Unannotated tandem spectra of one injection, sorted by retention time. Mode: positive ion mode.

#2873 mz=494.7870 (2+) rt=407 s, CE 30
mz,intensity
84.081,145
86.097,743
87.055,115
129.102,302
173.129,999
201.123,336
203.139,122
485.781,139
788.452,231
789.460,86

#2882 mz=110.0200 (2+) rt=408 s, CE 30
mz,intensity
54.322,896
56.644,808
59.123,767
70.497,939
98.326,999
104.824,848
180.360,908

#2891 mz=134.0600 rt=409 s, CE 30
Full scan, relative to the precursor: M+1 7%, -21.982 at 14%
mz,intensity
85.129,892
94.594,881
134.060,999

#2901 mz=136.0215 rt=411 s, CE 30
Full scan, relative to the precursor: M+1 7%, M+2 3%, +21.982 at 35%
mz,intensity
68.165,999
93.758,188
97.418,166
97.424,607
116.445,202
131.712,157
136.021,262

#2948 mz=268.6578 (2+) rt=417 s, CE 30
mz,intensity
60.045,106
84.081,264
105.602,121
120.081,999
128.070,187
129.138,249
130.086,89
166.086,282
187.131,127
371.229,107

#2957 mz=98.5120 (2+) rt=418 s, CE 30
mz,intensity
55.055,177
57.935,166
70.066,158
72.938,143
79.054,314
81.070,999
87.004,153
98.512,95
113.963,92
131.974,158

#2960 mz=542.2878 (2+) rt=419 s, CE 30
mz,intensity
85.029,714
97.028,525
115.039,435
145.050,571
295.103,444
422.229,382
430.331,411
448.342,480
592.384,859
610.395,999

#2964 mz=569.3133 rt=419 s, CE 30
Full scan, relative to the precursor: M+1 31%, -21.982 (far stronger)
mz,intensity
70.066,12
86.097,14
160.054,5
181.049,10
213.123,6
234.043,5
323.196,10
379.889,5
533.268,15
569.315,999

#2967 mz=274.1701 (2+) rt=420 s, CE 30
mz,intensity
58.042,92
73.029,355
80.055,202
87.044,108
89.060,999
102.067,125
120.080,36
133.086,416
177.112,79
339.051,34

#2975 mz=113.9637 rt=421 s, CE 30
mz,intensity
60.574,188
67.852,999
67.855,351
83.641,160
87.999,144
90.634,152
90.993,189
94.276,157
97.426,616

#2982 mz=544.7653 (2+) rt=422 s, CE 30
mz,intensity
83.049,52
89.060,79
103.039,54
161.133,68
457.206,208
457.708,77
535.761,999
536.262,486
536.764,96
544.766,526

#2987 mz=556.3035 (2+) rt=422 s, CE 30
mz,intensity
85.029,195
97.029,200
97.428,187
151.039,999
179.070,231
255.211,195
1048.536,633
1049.527,295
1066.541,959
1067.546,552

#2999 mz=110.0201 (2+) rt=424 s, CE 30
mz,intensity
67.293,524
69.577,999
72.048,430
91.012,467
92.204,468
99.197,517
104.819,457
107.399,501

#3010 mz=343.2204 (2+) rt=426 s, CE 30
mz,intensity
68.834,132
86.097,511
87.044,999
89.060,531
133.086,407
166.086,159
177.112,113
199.180,117
213.160,119
227.175,141

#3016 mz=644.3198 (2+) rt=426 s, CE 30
mz,intensity
97.028,840
115.039,631
127.039,414
145.050,864
163.060,449
255.211,386
295.103,598
574.373,389
652.405,529
814.458,999

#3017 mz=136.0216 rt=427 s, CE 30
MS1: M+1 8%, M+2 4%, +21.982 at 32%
mz,intensity
56.723,263
65.359,256
76.758,267
136.022,999

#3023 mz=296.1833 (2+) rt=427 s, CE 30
mz,intensity
58.042,52
59.050,59
73.029,255
80.055,179
87.044,78
89.060,999
102.068,98
124.081,60
133.086,423
177.112,147

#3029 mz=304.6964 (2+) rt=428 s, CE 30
mz,intensity
73.029,186
80.055,159
87.044,67
89.060,999
102.068,108
133.086,539
155.099,67
177.112,174
180.102,73
181.106,113

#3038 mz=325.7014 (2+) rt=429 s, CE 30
mz,intensity
59.050,213
73.029,108
87.044,999
89.060,832
98.984,152
101.060,204
133.086,501
145.049,90
177.111,130
197.091,88

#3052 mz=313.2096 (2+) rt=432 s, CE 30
mz,intensity
73.029,150
80.055,126
89.060,999
102.068,125
120.081,140
133.086,617
177.112,252
199.125,84
221.138,84
296.183,175

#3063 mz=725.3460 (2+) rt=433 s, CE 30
mz,intensity
115.039,374
127.039,301
145.050,517
163.060,228
295.103,387
325.113,226
814.459,562
916.486,217
976.509,999
977.514,340

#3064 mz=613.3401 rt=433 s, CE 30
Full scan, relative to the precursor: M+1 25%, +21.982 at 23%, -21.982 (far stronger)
mz,intensity
68.145,16
68.149,52
68.389,14
86.097,8
613.340,999

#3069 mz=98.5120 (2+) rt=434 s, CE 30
mz,intensity
55.055,154
57.935,144
68.859,115
70.066,126
72.938,147
79.054,328
81.070,999
87.004,198
113.963,115
131.974,105

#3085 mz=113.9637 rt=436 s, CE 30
mz,intensity
61.421,352
61.852,287
68.464,467
68.467,999
83.678,244
89.073,301
97.424,683

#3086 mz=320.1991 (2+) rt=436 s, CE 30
mz,intensity
68.551,144
73.029,135
87.044,387
89.060,999
103.039,421
131.070,138
133.086,499
177.112,180
206.115,133
303.173,264

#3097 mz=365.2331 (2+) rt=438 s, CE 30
mz,intensity
73.029,109
80.055,57
87.044,999
89.060,538
102.067,56
131.070,52
133.086,350
177.112,120
221.138,62
347.715,124

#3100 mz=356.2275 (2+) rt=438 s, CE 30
mz,intensity
59.050,52
68.006,50
73.029,80
87.044,999
89.060,160
101.060,108
103.039,39
131.070,48
133.086,111
339.201,142

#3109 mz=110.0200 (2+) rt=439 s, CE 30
mz,intensity
57.681,224
59.982,279
68.187,475
68.191,999
89.940,253
97.421,380
97.426,457
123.265,232
165.932,234
192.230,228

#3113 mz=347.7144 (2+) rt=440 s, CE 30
mz,intensity
59.050,57
73.029,78
80.055,50
87.044,999
89.060,611
113.060,51
131.070,88
133.086,312
177.112,134
221.139,52

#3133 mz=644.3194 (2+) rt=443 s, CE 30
mz,intensity
97.028,514
115.039,421
127.039,340
145.049,549
295.102,417
592.384,347
652.405,514
754.436,399
814.458,999
815.461,306

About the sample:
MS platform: Thermo Scientific Q Exactive Plus
